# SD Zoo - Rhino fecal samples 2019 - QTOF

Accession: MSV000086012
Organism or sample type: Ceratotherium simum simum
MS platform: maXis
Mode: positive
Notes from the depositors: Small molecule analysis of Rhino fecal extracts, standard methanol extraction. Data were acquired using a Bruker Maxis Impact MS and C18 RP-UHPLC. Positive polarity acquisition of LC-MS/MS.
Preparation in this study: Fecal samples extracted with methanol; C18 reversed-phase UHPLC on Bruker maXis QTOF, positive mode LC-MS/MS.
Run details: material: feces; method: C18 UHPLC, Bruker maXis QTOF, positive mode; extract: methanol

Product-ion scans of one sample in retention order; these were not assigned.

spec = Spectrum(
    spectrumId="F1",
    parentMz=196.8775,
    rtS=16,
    mzs=[98.984, 156.976, 135.057, 136.931, 174.986, 138.965, 96.043, 118.922, 149.067, 107.060, 152.069, 109.073, 136.040, 131.020, 110.073, 121.078, 154.049, 154.942, 124.075, 148.957, 80.048, 142.087, 123.054, 132.020, 149.030, 175.989, 153.103, 176.979, 120.953, 95.061, 113.005, 140.036, 122.078, 134.095, 143.017, 158.970],
    intensities=[100, 36, 26, 17, 16, 15, 12, 11, 11, 11, 11, 10, 10, 9, 9, 9, 8, 8, 8, 8, 7, 7, 7, 7, 7, 6, 6, 6, 6, 6, 6, 6, 6, 6, 6, 6]
)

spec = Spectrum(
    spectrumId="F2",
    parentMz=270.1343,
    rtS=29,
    mzs=[152.057, 121.064, 153.041, 136.063, 122.068, 137.046, 135.030, 148.075, 252.124, 134.060, 151.059, 110.034, 120.083, 226.108, 150.055, 100.076, 112.052, 95.047, 154.023, 156.103, 108.079, 123.048, 124.077, 136.012, 168.066, 151.088, 195.113, 133.063, 154.047, 103.052, 169.067, 140.051, 207.070, 155.092, 91.055, 166.085],
    intensities=[100, 87, 39, 35, 21, 19, 13, 13, 13, 12, 12, 11, 9, 9, 9, 9, 9, 9, 8, 8, 8, 8, 8, 8, 8, 7, 7, 7, 7, 7, 7, 7, 7, 7, 7, 7]
)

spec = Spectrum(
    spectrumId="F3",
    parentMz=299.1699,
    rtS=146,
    mzs=[299.171, 281.161, 153.101, 297.142, 198.114, 130.085, 297.181, 94.068, 124.075, 101.061, 164.069, 137.074, 172.108, 154.091, 181.102, 213.137, 108.080, 137.023, 171.117, 211.111],
    intensities=[100, 13, 11, 7, 7, 6, 6, 6, 6, 6, 6, 6, 5, 5, 5, 5, 5, 5, 5, 5]
)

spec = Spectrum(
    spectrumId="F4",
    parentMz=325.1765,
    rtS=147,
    mzs=[207.112, 325.176, 225.123, 189.101, 101.060, 280.167, 82.065, 263.067, 110.063, 208.118, 323.195, 232.137, 253.089, 161.113, 160.085, 111.077, 84.078, 181.100, 138.092, 323.158, 162.103, 119.049, 261.086, 280.112, 222.093, 277.112, 295.108],
    intensities=[100, 49, 14, 12, 8, 8, 7, 6, 6, 6, 6, 6, 5, 5, 5, 5, 4, 4, 4, 4, 4, 4, 4, 4, 4, 4, 4]
)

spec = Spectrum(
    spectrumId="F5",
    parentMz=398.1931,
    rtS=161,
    mzs=[352.187, 398.194, 334.178, 353.188, 316.170, 110.073, 317.152, 335.180, 319.170, 354.188, 209.092, 337.180, 156.078, 318.179, 125.097, 244.144, 298.153, 265.091, 307.156, 291.162, 97.100, 289.154, 380.201, 186.114, 301.188, 135.079, 129.104, 224.138, 334.117, 250.146, 318.151, 171.078, 316.982, 85.085, 241.039],
    intensities=[100, 58, 40, 21, 14, 13, 9, 8, 7, 6, 6, 4, 4, 3, 3, 3, 3, 3, 3, 3, 2, 2, 2, 2, 2, 2, 2, 2, 2, 2, 2, 2, 2, 2, 2]
)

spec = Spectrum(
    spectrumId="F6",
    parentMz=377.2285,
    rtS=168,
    mzs=[200.128, 323.193, 164.107, 166.123, 137.058, 254.138, 163.039, 255.112, 201.130, 218.139, 226.146, 136.076, 271.099, 283.098, 111.044, 149.063, 96.044, 107.046, 166.083, 324.203, 181.126, 182.114, 167.128, 123.080, 129.107, 147.046, 203.107, 265.063, 128.107, 160.072, 113.063, 133.101, 161.066, 209.079, 84.082, 265.089],
    intensities=[100, 34, 31, 25, 23, 21, 20, 17, 16, 15, 12, 11, 11, 10, 10, 10, 9, 9, 9, 9, 9, 9, 9, 8, 8, 8, 8, 8, 8, 8, 8, 8, 7, 7, 7, 7]
)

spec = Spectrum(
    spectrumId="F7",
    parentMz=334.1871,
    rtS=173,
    mzs=[332.221, 268.191, 228.160, 210.150, 214.158, 172.111, 232.171, 252.160, 234.150, 186.130, 269.196, 256.159, 158.095, 250.178, 274.165, 270.173, 314.199, 288.179, 166.122, 233.173, 235.109, 184.133, 211.152, 107.049, 108.084, 134.097, 85.067, 206.153, 79.054, 101.059, 289.124, 123.043, 215.162, 226.178, 110.073, 146.046],
    intensities=[100, 43, 30, 25, 18, 14, 14, 12, 11, 11, 10, 10, 10, 9, 8, 8, 7, 6, 6, 5, 5, 5, 5, 5, 5, 5, 5, 5, 5, 5, 4, 4, 4, 4, 4, 4]
)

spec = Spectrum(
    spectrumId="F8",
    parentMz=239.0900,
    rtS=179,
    mzs=[164.072, 135.081, 165.076, 122.060, 91.056, 105.070, 137.096, 107.086, 144.059, 136.075, 117.069, 179.042, 119.088, 138.055, 163.068, 167.088, 213.039, 138.088, 121.101, 129.069, 131.085],
    intensities=[100, 16, 12, 11, 9, 9, 8, 6, 6, 6, 5, 5, 5, 5, 4, 4, 4, 4, 4, 4, 4]
)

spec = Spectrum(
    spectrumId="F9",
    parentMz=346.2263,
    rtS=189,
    mzs=[265.087, 328.214, 223.076, 160.097, 237.093, 311.092, 266.089, 241.087, 142.086, 283.098, 284.186, 195.085, 123.044, 293.082, 310.206, 100.075, 312.097, 224.078, 284.100, 344.244, 329.218, 101.061, 209.095, 98.062, 238.093, 247.144, 255.104, 308.221, 242.089, 149.096, 239.076, 86.097, 195.137, 292.194, 161.098, 219.082],
    intensities=[100, 58, 45, 36, 33, 30, 27, 27, 27, 18, 17, 14, 13, 13, 12, 11, 11, 10, 10, 10, 9, 9, 8, 8, 8, 8, 8, 7, 7, 7, 7, 7, 7, 7, 7, 7]
)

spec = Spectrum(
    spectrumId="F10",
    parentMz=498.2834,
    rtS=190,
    mzs=[498.283, 156.077, 452.274, 110.073, 496.264, 480.276, 123.044, 84.083, 454.289, 317.129, 149.062, 453.278, 265.108, 136.076, 111.077, 107.050, 217.061, 225.076, 160.080, 434.266, 323.184, 481.273, 307.192, 131.086, 157.101, 255.125, 309.133, 211.143, 255.080, 175.077, 354.170, 243.068, 279.059, 450.259, 495.257, 307.119],
    intensities=[100, 36, 29, 20, 19, 13, 13, 12, 11, 10, 9, 9, 9, 8, 8, 7, 7, 7, 7, 6, 6, 6, 6, 6, 6, 6, 6, 6, 6, 6, 6, 6, 6, 6, 6, 5]
)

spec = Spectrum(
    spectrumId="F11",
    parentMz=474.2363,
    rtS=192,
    mzs=[260.115, 216.124, 123.118, 203.056, 474.236, 261.118, 201.058, 177.056, 159.066, 286.130, 159.032, 133.066, 133.086, 99.046, 472.269, 230.145, 323.098, 152.071, 283.097, 217.130, 147.045, 471.272, 257.080, 119.086, 123.045, 213.127, 167.072, 249.111, 307.121, 463.094, 130.085, 302.202, 471.227, 311.095, 203.105, 81.068],
    intensities=[100, 42, 35, 32, 17, 16, 12, 10, 9, 9, 9, 9, 8, 7, 7, 7, 6, 6, 6, 6, 6, 5, 5, 5, 5, 5, 5, 5, 5, 5, 5, 4, 4, 4, 4, 4]
)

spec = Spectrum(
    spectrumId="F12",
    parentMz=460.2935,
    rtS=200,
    mzs=[244.157, 302.197, 118.087, 460.293, 442.286, 188.130, 144.103, 245.159, 284.188, 140.070, 266.178, 241.072, 326.198, 170.120, 222.150, 303.200, 126.093, 358.229, 238.182, 458.280, 112.076, 226.143, 311.094, 119.089, 166.125, 101.060, 443.291, 151.077, 100.077, 145.105, 184.136, 424.269, 440.265, 201.125, 98.061, 239.126],
    intensities=[100, 69, 65, 61, 34, 25, 24, 16, 15, 14, 13, 11, 10, 8, 8, 8, 8, 8, 7, 6, 6, 6, 6, 5, 5, 5, 5, 5, 5, 4, 4, 4, 4, 4, 4, 4]
)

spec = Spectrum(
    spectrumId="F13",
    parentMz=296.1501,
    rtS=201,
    mzs=[252.197, 296.151, 150.055, 150.093, 220.136, 84.083, 294.208, 147.042, 276.164, 176.109, 91.056, 278.168, 112.075, 106.070, 194.122, 93.072, 98.097, 121.103, 166.114, 135.082, 277.162, 163.112, 229.077, 96.080, 151.077, 152.146, 157.105, 195.092, 253.080, 131.085, 294.177, 136.073, 253.199, 262.161, 163.093, 178.087],
    intensities=[100, 73, 67, 49, 47, 46, 39, 32, 32, 30, 29, 29, 28, 27, 26, 26, 25, 25, 25, 25, 25, 24, 24, 23, 23, 23, 23, 23, 22, 22, 22, 21, 21, 21, 21, 21]
)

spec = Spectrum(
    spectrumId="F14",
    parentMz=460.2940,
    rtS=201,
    mzs=[244.156, 460.294, 118.087, 442.282, 188.129, 358.226, 144.104, 245.160, 302.198, 170.119, 443.288, 424.274, 101.060, 126.093, 458.273, 226.145, 444.296, 168.102, 222.149, 258.174, 110.071, 121.102, 303.201, 109.064, 186.117, 184.135, 130.086, 266.178, 160.097, 265.142, 208.140, 137.096, 326.193, 285.113, 370.221, 359.224],
    intensities=[100, 45, 37, 20, 20, 16, 15, 13, 13, 12, 9, 8, 8, 7, 7, 7, 5, 4, 4, 4, 4, 4, 4, 4, 4, 3, 3, 3, 3, 3, 3, 3, 3, 3, 3, 3]
)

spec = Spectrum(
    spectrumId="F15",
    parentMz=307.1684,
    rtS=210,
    mzs=[247.078, 164.072, 219.082, 107.050, 138.092, 237.093, 265.088, 136.077, 290.216, 145.066, 275.072, 121.029, 191.087, 221.097, 126.092, 231.081, 211.078, 152.070, 166.087, 210.069, 229.074, 147.044, 173.062],
    intensities=[100, 14, 13, 13, 12, 11, 10, 8, 8, 7, 4, 4, 4, 4, 4, 3, 3, 3, 3, 3, 3, 2, 2]
)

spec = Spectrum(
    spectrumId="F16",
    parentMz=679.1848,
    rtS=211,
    mzs=[351.088, 353.103, 349.073, 352.090, 347.125, 123.046, 312.089, 365.209, 167.071, 347.167, 313.110, 270.084, 348.142, 295.099, 212.091, 383.212, 164.069, 289.127, 301.120, 311.101, 267.116, 195.077, 345.110, 315.116, 310.171, 255.103, 579.262, 330.125, 349.028, 349.194, 337.173, 349.161, 359.158, 363.103, 152.071, 296.102],
    intensities=[100, 43, 33, 18, 13, 11, 10, 10, 9, 9, 9, 9, 9, 9, 8, 8, 8, 8, 8, 7, 7, 7, 7, 7, 7, 7, 7, 6, 6, 6, 6, 6, 6, 6, 6, 6]
)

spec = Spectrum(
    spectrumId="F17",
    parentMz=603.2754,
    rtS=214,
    mzs=[415.169, 263.084, 245.073, 227.062, 416.173, 264.087, 433.178, 246.075, 417.175, 281.093, 228.064],
    intensities=[100, 53, 38, 21, 20, 6, 5, 4, 4, 3, 3]
)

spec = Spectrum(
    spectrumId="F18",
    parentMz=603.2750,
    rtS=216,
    mzs=[415.168, 263.083, 245.073, 227.062, 416.172, 264.086, 433.178, 417.174, 246.076, 281.094, 209.051],
    intensities=[100, 65, 38, 23, 22, 10, 6, 5, 4, 4, 2]
)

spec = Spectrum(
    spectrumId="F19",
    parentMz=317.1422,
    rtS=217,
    mzs=[133.066, 107.050, 225.094, 145.066, 161.062, 253.087, 271.099, 257.081, 179.073, 257.047, 187.076, 263.109, 239.110, 105.071, 281.118, 211.076, 226.096, 207.082, 227.069, 159.082, 197.098, 210.069, 183.079, 258.086, 228.107, 205.088, 199.076, 175.078, 146.069, 131.051, 263.080, 203.091, 245.073, 108.053, 235.078, 109.066],
    intensities=[100, 81, 60, 53, 51, 38, 34, 32, 32, 27, 25, 24, 22, 20, 19, 19, 16, 16, 15, 14, 14, 13, 10, 10, 9, 9, 8, 8, 8, 7, 7, 7, 7, 7, 7, 7]
)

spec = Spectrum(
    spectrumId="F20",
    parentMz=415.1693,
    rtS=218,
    mzs=[245.073, 263.084, 227.062, 413.269, 209.051, 123.045, 412.283, 246.079, 415.163, 413.214, 107.051, 413.172, 144.102, 185.132, 412.247, 116.071, 177.056, 134.100, 208.139, 277.084, 200.130, 120.079, 161.136, 97.064, 101.060, 295.059, 119.087, 271.112, 363.147, 130.086, 364.291, 121.104, 159.088, 228.069, 281.094, 398.262],
    intensities=[100, 100, 55, 53, 18, 13, 12, 12, 10, 9, 9, 9, 9, 8, 8, 7, 7, 7, 7, 7, 7, 7, 7, 7, 7, 7, 7, 6, 6, 6, 6, 6, 6, 6, 6, 6]
)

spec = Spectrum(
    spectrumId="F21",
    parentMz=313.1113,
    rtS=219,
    mzs=[249.093, 231.083, 178.088, 221.098, 247.079, 107.050, 219.082, 237.095, 110.061, 179.090, 123.047, 245.073, 208.136, 250.099, 263.080, 175.078, 209.096, 265.087, 145.066, 117.069, 220.090, 161.060, 133.065, 191.086, 163.112, 105.070, 190.124, 225.093, 150.093, 311.187, 160.052, 133.104, 91.057, 248.086, 121.101, 203.087],
    intensities=[100, 39, 39, 28, 23, 21, 20, 19, 17, 16, 15, 14, 13, 13, 13, 12, 12, 12, 11, 10, 10, 9, 9, 9, 9, 9, 9, 9, 8, 8, 8, 7, 7, 7, 7, 7]
)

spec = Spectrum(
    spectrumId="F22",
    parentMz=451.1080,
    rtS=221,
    mzs=[311.059, 433.096, 123.046, 434.098, 312.063, 323.060, 418.074, 451.110, 267.122, 449.265, 269.137, 324.066, 387.092, 400.067, 361.079, 313.127, 415.087, 163.113, 434.217, 153.018, 149.066, 349.077, 391.087, 388.105, 435.229, 171.116, 313.062, 435.272, 407.083, 156.080, 133.063, 120.080, 389.073, 416.088, 151.074, 270.144],
    intensities=[100, 71, 40, 20, 17, 17, 16, 15, 12, 12, 11, 11, 10, 9, 8, 7, 7, 6, 6, 6, 6, 5, 5, 5, 5, 5, 5, 5, 5, 5, 5, 4, 4, 4, 4, 4]
)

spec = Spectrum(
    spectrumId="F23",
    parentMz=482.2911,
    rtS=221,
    mzs=[482.290, 156.079, 436.284, 110.072, 464.282, 418.279, 465.287, 480.275, 438.301, 419.282, 437.281, 479.275, 121.067, 107.050, 239.105, 84.082, 291.193, 175.077, 135.081, 130.088, 123.046, 149.061, 175.119, 109.102, 149.099, 318.182, 403.270, 312.192, 111.078, 297.169, 107.087, 118.091, 303.136, 401.249, 466.287, 161.066],
    intensities=[100, 32, 31, 29, 22, 17, 12, 12, 11, 10, 9, 8, 6, 6, 6, 6, 5, 5, 5, 5, 5, 5, 4, 4, 4, 4, 4, 4, 4, 4, 4, 3, 3, 3, 3, 3]
)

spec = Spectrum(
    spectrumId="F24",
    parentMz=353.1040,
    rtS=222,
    mzs=[353.102, 267.104, 268.108, 225.091, 325.078, 343.088, 344.092, 226.098, 249.044, 249.095, 295.100, 326.085, 222.101, 250.098, 221.097, 271.098, 210.070, 317.111, 250.045, 268.061, 138.093, 145.066, 170.118, 307.065, 253.086, 118.072, 351.234, 109.066, 267.058, 133.067, 334.242, 191.109, 110.064, 232.171, 131.086, 347.079],
    intensities=[100, 39, 37, 36, 34, 26, 23, 22, 21, 21, 18, 18, 17, 14, 13, 13, 13, 12, 12, 11, 11, 10, 10, 10, 10, 10, 10, 10, 9, 9, 9, 8, 8, 7, 7, 7]
)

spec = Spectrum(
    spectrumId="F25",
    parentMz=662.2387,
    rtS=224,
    mzs=[295.100, 267.105, 296.103, 313.110, 268.109, 249.094, 253.089, 297.106, 285.116, 314.114],
    intensities=[100, 21, 19, 12, 4, 3, 3, 3, 3, 2]
)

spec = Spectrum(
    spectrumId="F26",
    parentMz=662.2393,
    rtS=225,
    mzs=[295.101, 267.105, 296.104, 313.110, 268.108, 253.089, 285.115, 249.094, 297.106],
    intensities=[100, 21, 19, 12, 4, 3, 3, 3, 3]
)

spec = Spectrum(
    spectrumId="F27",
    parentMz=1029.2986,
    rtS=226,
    mzs=[387.081, 699.184, 700.185, 369.069, 388.082, 701.183, 370.071, 123.086, 325.078, 389.083, 410.141, 369.165, 701.279, 193.051, 588.222, 629.264, 703.170, 438.216, 671.132, 357.098, 373.143, 386.999, 391.075],
    intensities=[100, 91, 37, 36, 18, 8, 5, 4, 4, 4, 3, 3, 3, 3, 3, 3, 3, 3, 2, 2, 2, 2, 2]
)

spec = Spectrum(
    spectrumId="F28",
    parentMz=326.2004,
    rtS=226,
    mzs=[208.136, 110.061, 262.183, 180.140, 290.179, 308.188, 164.110, 280.194, 190.125, 192.103, 272.169, 326.201, 119.086, 191.110, 145.102, 264.201, 133.102, 91.055, 138.093, 306.174, 95.051, 121.101, 163.114, 107.050, 131.087, 267.104, 160.078, 100.076, 209.137, 95.087, 123.080, 125.062, 93.071, 137.098, 244.174, 177.104],
    intensities=[100, 75, 53, 47, 43, 31, 31, 30, 29, 28, 25, 24, 20, 18, 18, 17, 16, 16, 15, 15, 15, 14, 14, 13, 13, 12, 12, 12, 11, 11, 11, 11, 10, 10, 10, 10]
)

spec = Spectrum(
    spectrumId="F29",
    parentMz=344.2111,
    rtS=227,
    mzs=[181.125, 100.077, 163.114, 111.045, 153.129, 191.109, 208.135, 135.118, 326.201, 290.180, 111.083, 121.103, 227.130, 209.119, 149.100, 119.087, 145.104, 308.190, 93.072, 192.106, 118.088, 137.061, 180.139, 173.097, 272.171, 117.071, 121.067, 95.088, 95.049, 145.066, 280.192, 249.090, 262.182, 107.086, 147.119, 138.057],
    intensities=[100, 98, 98, 94, 79, 52, 35, 33, 31, 28, 23, 22, 20, 19, 17, 17, 16, 14, 13, 13, 13, 13, 12, 11, 11, 10, 10, 10, 10, 10, 10, 10, 10, 9, 9, 9]
)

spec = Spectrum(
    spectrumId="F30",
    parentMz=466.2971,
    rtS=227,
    mzs=[156.078, 466.297, 110.072, 420.286, 464.276, 448.282, 133.065, 157.081, 107.086, 449.259, 136.076, 97.102, 111.076, 421.284, 237.097, 119.086, 286.139, 402.280, 124.079, 123.083, 161.059, 267.109, 404.291, 95.088, 257.133, 121.067, 463.267, 244.127, 130.086, 253.090, 427.154, 165.091, 83.086, 123.046, 194.086, 164.072],
    intensities=[100, 78, 69, 15, 13, 11, 9, 6, 6, 5, 5, 5, 5, 5, 4, 4, 4, 4, 4, 4, 4, 4, 4, 4, 4, 4, 4, 3, 3, 3, 3, 3, 3, 3, 3, 3]
)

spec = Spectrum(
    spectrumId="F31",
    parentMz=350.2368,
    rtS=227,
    mzs=[350.238, 267.106, 178.087, 150.093, 295.100, 178.126, 137.084, 225.094, 177.116, 288.162, 249.095, 207.129, 348.225, 296.104, 176.108, 151.099, 107.050, 221.098, 106.067, 268.107, 343.092, 164.111, 306.213, 325.083, 164.072, 250.182, 133.065, 288.195, 306.181, 232.173, 134.098, 248.165, 293.144, 179.091, 304.195, 277.086],
    intensities=[100, 18, 17, 12, 11, 9, 8, 7, 6, 6, 5, 5, 5, 5, 5, 4, 4, 4, 3, 3, 3, 3, 3, 3, 3, 3, 2, 2, 2, 2, 2, 2, 2, 2, 2, 2]
)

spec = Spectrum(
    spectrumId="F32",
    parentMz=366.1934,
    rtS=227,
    mzs=[348.181, 366.194, 349.192, 364.224, 123.082, 343.091, 120.083, 121.103, 107.089, 350.188, 162.093, 330.212, 147.122, 346.192, 138.094, 302.169, 119.087, 237.108, 347.190, 190.128, 187.117, 325.078, 166.083, 152.061, 135.080, 192.069, 182.157, 210.109, 364.182, 176.105, 159.113, 95.086, 267.063, 333.189, 225.095, 136.116],
    intensities=[100, 26, 21, 13, 11, 11, 9, 9, 9, 9, 8, 8, 8, 7, 7, 7, 7, 7, 7, 7, 6, 6, 6, 6, 6, 6, 5, 5, 5, 5, 5, 5, 5, 5, 5, 5]
)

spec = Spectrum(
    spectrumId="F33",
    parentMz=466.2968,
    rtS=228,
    mzs=[156.078, 466.296, 110.072, 420.289, 464.279, 157.083, 421.097, 449.271, 133.065, 421.279, 97.101, 422.304, 402.278, 448.287, 135.084, 464.234, 350.215, 139.053, 451.108, 147.086, 95.060, 267.115, 119.087, 159.118, 423.301, 287.060, 145.065, 149.100, 447.253, 111.077, 400.273, 418.278, 178.092, 299.060, 102.092, 141.069],
    intensities=[100, 82, 56, 17, 14, 7, 6, 5, 5, 5, 4, 4, 4, 3, 3, 3, 3, 3, 3, 3, 3, 3, 3, 3, 2, 2, 2, 2, 2, 2, 2, 2, 2, 2, 2, 2]
)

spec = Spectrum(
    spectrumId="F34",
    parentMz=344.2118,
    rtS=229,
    mzs=[230.157, 260.167, 100.077, 161.097, 181.126, 109.029, 163.114, 278.178, 126.093, 119.086, 111.082, 262.146, 111.047, 153.129, 117.070, 133.102, 288.161, 143.090, 191.109, 93.071, 118.068, 125.098, 162.108, 189.091, 145.102, 248.169, 107.087, 202.160, 296.224, 306.172, 95.086, 173.098, 147.078, 123.080, 136.076, 91.055],
    intensities=[100, 53, 46, 33, 33, 33, 30, 25, 24, 23, 19, 19, 18, 16, 16, 16, 15, 14, 14, 13, 13, 13, 13, 12, 12, 12, 12, 11, 11, 10, 10, 10, 10, 10, 10, 10]
)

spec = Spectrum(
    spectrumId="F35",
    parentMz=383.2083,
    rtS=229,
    mzs=[383.209, 381.195, 365.201, 381.251, 105.070, 211.068, 93.070, 278.182, 125.096, 123.081, 363.233, 168.074, 366.235, 109.067, 197.084, 209.132, 240.100, 266.178, 323.132, 163.097, 362.238, 84.082, 179.080, 163.112, 194.119, 248.169, 91.055, 220.147, 149.099, 193.112, 83.086, 229.079, 284.166, 292.197, 137.064, 173.135],
    intensities=[100, 21, 14, 13, 9, 6, 6, 6, 5, 5, 5, 5, 5, 5, 5, 5, 5, 5, 4, 4, 4, 4, 4, 4, 4, 4, 4, 4, 4, 4, 4, 4, 4, 4, 4, 4]
)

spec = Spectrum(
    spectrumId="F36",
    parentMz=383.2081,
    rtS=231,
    mzs=[383.208, 381.190, 365.190, 107.089, 381.259, 381.241, 231.093, 236.086, 248.163, 198.152, 197.099, 364.211, 210.078, 240.128, 133.100, 363.197, 206.116, 308.153, 365.249, 380.274, 301.106, 226.182, 95.084, 110.062, 302.214, 123.046, 197.074, 151.077, 131.093, 247.082, 363.233, 244.170, 283.061, 336.229, 292.113, 98.096],
    intensities=[100, 13, 13, 8, 8, 7, 7, 6, 5, 5, 5, 5, 5, 5, 5, 5, 5, 4, 4, 4, 4, 4, 4, 4, 4, 4, 4, 4, 4, 4, 4, 4, 4, 4, 3, 3]
)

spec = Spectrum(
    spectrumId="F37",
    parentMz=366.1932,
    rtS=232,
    mzs=[366.194, 194.082, 364.220, 152.073, 348.182, 348.211, 347.177, 349.208, 346.209, 159.086, 212.091, 350.208, 121.102, 189.025, 164.109, 153.046, 227.060, 191.068, 147.115, 197.094, 346.163, 171.081, 178.126, 319.168, 166.090, 220.138, 189.102, 198.078, 107.087, 110.060, 268.135, 312.172, 109.069, 133.106, 278.137, 107.050],
    intensities=[100, 16, 15, 13, 10, 9, 9, 8, 7, 6, 6, 6, 5, 5, 5, 5, 5, 5, 4, 4, 4, 4, 4, 4, 4, 4, 4, 4, 4, 4, 4, 4, 4, 4, 4, 4]
)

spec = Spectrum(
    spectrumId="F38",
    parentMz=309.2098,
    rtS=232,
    mzs=[156.079, 156.013, 108.046, 245.107, 92.051, 218.026, 154.063, 173.059, 155.071, 230.082, 157.081, 127.052, 141.055, 81.072, 157.017],
    intensities=[100, 36, 32, 12, 11, 10, 10, 7, 6, 4, 4, 3, 3, 2, 2]
)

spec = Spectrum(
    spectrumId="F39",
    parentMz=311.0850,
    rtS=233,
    mzs=[156.079, 108.046, 156.013, 311.085, 92.051, 245.106, 154.063, 173.060, 218.026, 157.081, 155.070, 230.082, 127.052, 141.055, 109.048, 157.016],
    intensities=[100, 40, 36, 16, 14, 11, 11, 9, 9, 7, 7, 4, 4, 4, 3, 2]
)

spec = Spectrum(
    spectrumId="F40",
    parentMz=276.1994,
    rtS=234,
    mzs=[176.145, 276.199, 177.148, 118.068, 101.062, 146.099, 132.084, 207.034, 225.046, 134.098, 121.064, 133.095, 189.023, 119.081, 229.069, 121.103, 123.082, 105.070, 233.150, 147.116, 83.050, 211.058],
    intensities=[100, 53, 16, 9, 7, 6, 5, 5, 5, 3, 3, 3, 3, 3, 3, 3, 2, 2, 2, 2, 2, 2]
)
